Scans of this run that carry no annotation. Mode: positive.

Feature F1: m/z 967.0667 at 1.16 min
mz,intensity
923.0110,15
922.0088,100
791.0165,6
790.0140,8
761.9401,5
723.0786,8
701.5093,7
585.9302,4
565.9567,4
518.1863,6
503.9368,6
486.1581,6
461.9205,6
434.8357,6
433.2530,6
393.8291,5
296.9145,5
277.9356,7
249.9586,5
229.1127,8
228.1164,7
206.1379,16

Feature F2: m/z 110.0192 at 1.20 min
mz,intensity
110.0192,100
99.0057,5
87.0044,4
83.0984,12

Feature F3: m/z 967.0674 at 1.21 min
mz,intensity
923.9908,5
923.0186,29
922.3243,7
922.0113,100
841.1252,6
811.6509,4
797.1197,7
789.9876,29
743.9294,4
677.9630,6
614.9135,4
574.9330,4
553.6615,7
546.9586,5
453.9551,5
431.9488,4
387.9343,5
277.9534,5
247.9366,6

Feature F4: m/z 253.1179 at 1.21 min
mz,intensity
253.1198,100
236.9443,13
235.1215,5
224.1618,7
208.1453,29
207.1349,44
206.1374,95
188.1224,23
175.1196,30
166.0881,32
120.0810,71
102.0511,58

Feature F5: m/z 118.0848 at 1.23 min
mz,intensity
118.0879,100
102.0549,29

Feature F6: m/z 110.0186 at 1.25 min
mz,intensity
110.0225,83
102.0312,80
99.0159,78
98.0150,100
87.0046,65

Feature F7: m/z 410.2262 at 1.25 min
mz,intensity
357.9911,6
319.0191,5
290.8883,6
284.2042,4
278.0677,6
246.1233,5
244.0820,7
226.0925,7
207.1481,18
206.1378,100
205.0951,19
189.0757,9
188.0683,33

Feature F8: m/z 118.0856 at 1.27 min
mz,intensity
118.1133,16
118.0849,100

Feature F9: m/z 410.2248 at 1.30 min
mz,intensity
230.0379,7
208.1402,6
207.1387,19
206.1376,100
206.0953,5
205.1389,9
205.0952,16
189.0678,7
188.1242,8
188.0712,44
126.0932,10

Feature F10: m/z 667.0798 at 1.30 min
mz,intensity
624.0204,4
623.0358,15
622.9855,5
622.0311,100
610.1189,9
558.0194,8
550.3100,11
545.8048,8
477.9743,6
457.9725,6
455.9871,14
413.9663,6
300.0292,10
287.9395,6
274.9305,17
269.9319,7
269.0979,7
249.9329,8
246.9178,6
244.0865,8
228.1293,9
208.9596,7

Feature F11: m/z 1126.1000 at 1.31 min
mz,intensity
1036.7336,7
923.0170,15
922.0054,43
921.9250,7
885.1025,7
820.7992,6
819.4182,10
807.2276,9
766.1146,7
759.9573,6
657.9948,7
657.9651,7
593.9103,7
228.1158,8
227.0821,7
206.1352,14
206.0976,27
205.1469,11
205.0976,100
189.0774,9
188.0704,54
146.0573,6

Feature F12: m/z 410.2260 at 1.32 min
mz,intensity
370.2008,15
365.1635,15
365.0718,9
318.1602,13
276.1686,10
223.0362,11
210.9349,10
207.1409,20
207.0989,10
206.1363,100
205.0939,40
205.0560,16
204.1026,12
189.0705,19
188.0729,68
120.0608,8

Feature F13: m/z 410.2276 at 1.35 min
mz,intensity
406.8421,10
349.0270,14
348.2675,10
341.2394,12
323.2313,12
284.2092,15
262.1272,18
238.1135,14
228.1294,10
207.1530,33
206.1383,100
205.0926,28
204.0612,14
189.0700,5
188.0677,88
158.1199,10
102.0581,13

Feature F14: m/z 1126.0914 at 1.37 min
mz,intensity
1105.1426,8
1017.6752,7
922.9946,21
922.0049,75
790.5585,7
789.9899,9
781.8940,6
747.5333,7
712.8859,7
702.0790,8
677.9783,9
545.9536,8
541.4140,6
475.1622,7
433.2429,8
228.1278,31
206.1000,35
205.0979,83
188.0695,100
181.0965,11
159.0934,7
132.0788,9

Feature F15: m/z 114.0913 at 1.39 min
mz,intensity
114.2189,3
114.0916,100
114.0746,17

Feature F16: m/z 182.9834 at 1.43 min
mz,intensity
182.9865,26
160.9968,7
159.9691,20
141.9583,100
113.9580,5
113.0324,5
97.9682,41
96.9759,4

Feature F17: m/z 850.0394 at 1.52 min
mz,intensity
808.9827,19
808.0078,100
807.9270,8
696.0287,13
675.9786,24
662.4020,24
605.8218,12
577.0378,13
553.8066,13
536.7874,14
523.9550,8
515.9590,12
475.8549,11
471.9474,17
391.7716,14
355.0898,26
354.8924,13
304.9159,19
232.0639,11
228.1239,35
206.1371,10

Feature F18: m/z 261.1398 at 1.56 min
mz,intensity
261.1430,100
245.0906,6
227.1324,9
216.1267,7
213.0953,8
198.1142,11
189.1322,10
170.1179,8
153.1058,8
132.1012,22
130.0627,4
115.9449,6
110.0625,9
86.0945,14

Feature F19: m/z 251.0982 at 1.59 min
mz,intensity
207.1377,8
206.1380,100
99.1165,12

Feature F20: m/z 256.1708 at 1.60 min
mz,intensity
239.2411,17
239.1483,100
236.9420,36
187.1824,21
181.0253,35
170.0194,25
147.1248,40
133.0814,35
123.0789,31
121.0282,19

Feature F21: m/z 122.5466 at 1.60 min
mz,intensity
111.0382,71
92.2873,11
90.5282,100

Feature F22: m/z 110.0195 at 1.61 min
mz,intensity
110.0205,100
99.0130,24
96.0074,9
79.1068,6
78.0023,41

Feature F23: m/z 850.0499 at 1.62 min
mz,intensity
809.0379,19
807.9980,100
779.3190,23
761.5424,18
752.8323,11
742.8928,12
707.2835,22
644.0236,26
640.8101,18
613.9423,15
583.9675,13
580.8151,18
550.9213,15
539.1159,15
411.9472,13
403.9175,13
399.0061,19
311.9948,18
299.9242,17
263.1136,14
236.9548,17
228.1179,17

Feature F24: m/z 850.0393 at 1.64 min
mz,intensity
850.0428,30
834.7689,14
808.9946,21
807.9944,100
767.9954,15
702.3506,12
657.9251,13
655.1838,16
585.9587,20
579.7753,12
574.9640,12
563.9568,14
543.9581,18
536.8876,14
511.0703,18
436.8050,17
314.1371,19
257.9311,20
229.1176,12
228.1183,23
214.0303,19
206.1358,15

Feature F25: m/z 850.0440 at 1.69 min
mz,intensity
815.0175,11
809.0424,10
808.1040,14
807.9977,100
700.7556,9
675.9653,15
666.9103,11
647.8690,13
641.9463,11
629.0206,11
603.8572,12
542.8600,11
503.1350,10
492.7250,15
472.9363,10
411.9319,8
388.8999,15
332.7912,11
328.0084,12
245.9480,11
228.1241,47
208.9574,18

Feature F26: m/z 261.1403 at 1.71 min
mz,intensity
245.0898,38
244.1152,20
227.0074,26
217.1132,20
215.1431,19
198.1133,22
198.0085,5
159.0957,14
132.1045,100
130.0478,7

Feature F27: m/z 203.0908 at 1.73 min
mz,intensity
188.1325,61
188.0685,47
184.9673,41
170.0895,67
163.9467,58
162.0007,74
129.0557,100
113.9634,54

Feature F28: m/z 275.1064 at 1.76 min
mz,intensity
275.1079,100
260.0968,19
257.2429,36
256.1480,24
253.0580,16
217.1015,15
196.0012,20
127.9800,27
113.9628,13
89.0599,28

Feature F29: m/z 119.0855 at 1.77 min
mz,intensity
119.0856,43
91.0527,100

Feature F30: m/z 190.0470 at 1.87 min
mz,intensity
190.0491,100
173.0779,23
172.0378,8
167.9727,9
162.0562,11
150.0253,15
145.0481,8
144.0516,9
125.9888,9

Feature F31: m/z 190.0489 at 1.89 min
mz,intensity
190.0471,100
185.0688,7
173.0964,7
172.0353,17
166.0202,6
165.9886,8
162.0498,2
144.0483,11

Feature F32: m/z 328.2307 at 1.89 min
mz,intensity
328.2324,48
312.1584,14
311.2099,10
310.1819,13
287.9892,17
283.1767,100
283.1424,14
281.1803,18
241.0551,15
236.1629,10
211.0986,13
208.0037,13
199.9901,11
197.1688,7
120.0634,18
101.0450,15
89.0587,20

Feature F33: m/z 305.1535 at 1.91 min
mz,intensity
305.1575,100
303.1275,5
301.0803,12
297.0951,3
242.1349,10
188.1180,6
187.1124,9
178.9485,10
156.0743,10
86.0978,11

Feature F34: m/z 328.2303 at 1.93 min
mz,intensity
326.2263,6
311.1302,4
285.2813,6
284.1786,13
283.2144,13
283.1732,100
251.1067,8
247.1185,4
197.1295,7
151.1255,6
138.1017,8
134.0860,10
133.0838,6
129.0993,8

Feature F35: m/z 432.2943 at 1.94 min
mz,intensity
406.1836,7
376.9123,7
369.1118,5
361.8913,6
315.0448,8
286.1402,5
284.1244,8
281.1746,6
279.1388,6
229.1431,8
229.1162,19
228.1201,100
226.1120,8
214.1655,13
151.1325,16
150.8718,5
150.1272,80
133.0866,11
120.0910,12
91.0528,10

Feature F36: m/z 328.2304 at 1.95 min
mz,intensity
328.2313,100
326.2100,7
311.1325,3
285.8651,5
284.2658,6
284.1709,12
283.1742,56
271.0259,8
268.2742,8
247.1407,10
247.1206,7
215.1336,8
196.7681,9
177.1170,16
177.0972,3
145.0473,9
139.0747,6
133.0889,8
116.0737,16
103.0772,8
89.0554,7

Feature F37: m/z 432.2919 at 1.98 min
mz,intensity
396.9305,6
319.6943,6
228.1176,14
187.1064,5
151.1308,11
150.1278,100
115.0361,5

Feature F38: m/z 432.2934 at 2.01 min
mz,intensity
415.1245,4
413.0284,4
400.1940,5
398.1482,6
396.0708,4
349.0484,4
247.0565,4
230.1197,7
229.1225,10
228.1208,21
212.0844,5
207.0902,6
186.0875,5
175.0978,5
171.1448,8
169.1248,6
151.1277,17
150.1264,100
91.0578,8

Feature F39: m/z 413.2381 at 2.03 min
mz,intensity
370.1038,14
369.2323,13
350.1783,14
335.0712,17
304.1561,16
298.1495,22
270.1540,16
221.9957,23
196.0896,28
164.1077,41
156.0997,23
150.1252,100

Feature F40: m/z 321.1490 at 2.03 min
mz,intensity
321.1506,100
319.1877,21
319.1358,37
304.1489,20
304.0446,15
303.1365,45
299.8460,11
285.0741,14
262.1367,24
261.9219,28
242.9189,20
215.1335,16
188.1238,24
175.0427,27
150.1279,22
136.0760,24
129.0526,27

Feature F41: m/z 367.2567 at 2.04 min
mz,intensity
365.2113,5
332.1817,5
240.1229,4
233.0276,4
184.1456,4
151.1271,13
150.1271,100
135.0985,4
119.0843,17
119.0438,4

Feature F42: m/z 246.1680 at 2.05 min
mz,intensity
246.1657,100
244.0950,14
216.1007,15
204.9086,15
200.1160,13
188.1009,12
187.0958,37
162.0629,19
136.0720,14
125.0604,3
86.0983,15

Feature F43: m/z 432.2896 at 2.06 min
mz,intensity
422.2028,15
406.1897,14
398.1245,16
395.2487,12
369.9960,22
328.1121,10
325.0784,10
300.2010,13
270.0560,14
229.1311,14
228.1184,83
217.1079,15
203.0773,11
186.9189,13
182.9534,13
152.1244,14
151.1288,13
150.1574,11
150.1276,100
147.0401,19
136.0769,16
119.0845,16

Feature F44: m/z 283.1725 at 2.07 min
mz,intensity
283.1709,100
281.1021,6
262.0295,9
247.2453,21
247.1207,14
243.9186,16
242.1585,17
239.1559,18
229.1236,17
219.1117,12
177.1119,28
175.0862,13
156.0742,12
152.0967,13
137.0422,10
133.0868,50
89.0595,67
85.0984,15

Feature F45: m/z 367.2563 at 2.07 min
mz,intensity
365.1751,11
348.1006,4
338.0756,5
336.6506,7
335.1562,5
321.1452,7
307.1439,6
294.9283,5
270.1387,6
253.0605,6
241.1049,4
238.1206,5
233.0661,5
215.1446,5
207.0494,6
190.1075,5
155.0768,6
151.1268,10
150.1264,100
119.1010,7
119.0872,5
91.0523,4

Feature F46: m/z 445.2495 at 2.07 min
mz,intensity
430.1691,6
426.1451,4
399.2182,5
376.1896,6
356.2277,5
257.8135,5
241.0635,4
240.1180,21
229.1255,14
228.1198,100
228.0117,5
172.0815,5
150.1251,4
110.0692,5

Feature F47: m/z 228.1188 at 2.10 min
mz,intensity
195.1032,73
193.1190,46
185.9810,72
183.1237,50
177.9508,58
167.0731,100
137.0572,93
99.1158,54

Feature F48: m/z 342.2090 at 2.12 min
mz,intensity
342.2126,100
340.1865,15
338.1600,12
325.3012,8
322.1300,8
322.0689,14
297.1561,43
289.0961,11
283.2644,11
281.1721,14
279.1402,15
258.8523,10
257.1110,7
251.1415,13
228.1178,13
212.0571,19
207.1244,15
188.0676,7
175.0958,11
130.0834,11
129.0677,11
121.0983,20

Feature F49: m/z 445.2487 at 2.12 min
mz,intensity
443.1957,8
429.2306,9
382.0229,8
378.1338,11
367.6729,13
263.1270,8
248.1345,10
240.1183,56
239.1200,11
235.0543,10
230.8899,11
228.1205,100
219.1460,9
209.0569,9
202.0499,11
196.1237,11
181.0813,7
173.1237,9
173.0886,12
148.0545,9
123.0536,11
111.0718,14

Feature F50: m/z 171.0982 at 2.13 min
mz,intensity
171.0962,100
131.0682,18
130.0076,17
128.9477,16
125.0226,15
95.0502,12

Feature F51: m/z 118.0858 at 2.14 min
mz,intensity
118.0880,100
91.0554,20

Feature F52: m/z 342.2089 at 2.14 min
mz,intensity
327.1123,9
326.1588,12
324.2070,14
306.1689,9
304.0037,14
299.1711,12
298.0363,10
297.1585,100
283.1800,11
281.9309,15
278.9953,10
267.1100,10
263.1325,12
262.0963,9
229.1229,9
209.0883,13
201.1232,14
188.1202,18
183.0595,9
140.0695,10
116.0729,14
89.0593,27

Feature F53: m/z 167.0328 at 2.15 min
mz,intensity
167.0324,100
149.0788,22
149.0662,23
149.0165,38
143.9962,18
123.0431,29
120.0790,26
117.0839,18
89.0602,18
79.0539,29

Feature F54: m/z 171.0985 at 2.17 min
mz,intensity
171.0990,100
95.0473,16

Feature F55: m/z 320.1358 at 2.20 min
mz,intensity
320.1345,100
318.1996,14
302.2004,14
268.1769,14
265.1384,10
261.1243,17
257.1796,22
256.1113,14
254.0715,6
243.1179,21
238.1146,19
237.9343,9
223.0978,22
220.0938,13
206.1370,25
201.1122,59
184.1043,15
159.1131,17
133.0698,20

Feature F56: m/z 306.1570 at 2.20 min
mz,intensity
304.2118,30
304.0676,45
299.0959,76
270.1734,26
265.0071,26
260.1150,34
229.1470,71
217.7561,23
206.9849,55
201.1153,50
199.0771,45
186.1228,100
185.1170,58
184.1157,44
178.9837,51
177.1208,55
146.0714,55
145.1009,8
110.0935,67
109.0291,39
107.0710,44

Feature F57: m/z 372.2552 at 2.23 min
mz,intensity
372.2562,81
370.1945,33
357.2288,7
355.1601,13
354.2149,18
352.1396,10
336.1904,11
328.2048,22
327.1998,100
308.1848,8
292.1819,10
283.1741,10
279.1390,12
274.3385,8
258.0621,10
160.0930,12
133.0862,16
131.0718,7
116.0738,8
110.0686,8
103.0358,12
101.0301,7

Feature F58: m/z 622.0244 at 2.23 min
mz,intensity
622.0291,100
558.7650,4
558.0087,6
541.0106,3
540.2691,3
540.0172,12
496.2579,3
475.9888,3
414.9568,3
393.9705,3
352.0226,3
351.9497,5
349.9581,4
329.9642,3
311.9383,5
279.1588,3
267.9508,4
228.9087,3
167.9997,3
159.1151,4
159.0748,3
157.1035,3

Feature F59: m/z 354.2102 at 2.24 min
mz,intensity
352.1880,12
348.0074,15
336.2069,25
330.9473,10
316.0657,15
310.1851,13
309.1713,18
308.9608,12
308.1793,15
307.1885,11
261.0124,14
248.1536,45
240.1093,10
220.1512,10
211.0825,12
204.1221,100
168.0364,10
161.1013,13
160.1390,13
160.0954,63
150.1315,12
116.0686,20

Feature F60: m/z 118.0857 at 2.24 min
mz,intensity
118.0864,100
99.0397,16

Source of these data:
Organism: Homo sapiens
MS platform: maXis
Preparation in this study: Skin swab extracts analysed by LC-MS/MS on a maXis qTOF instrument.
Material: skin swab extract
Study: skin swabs
Accession: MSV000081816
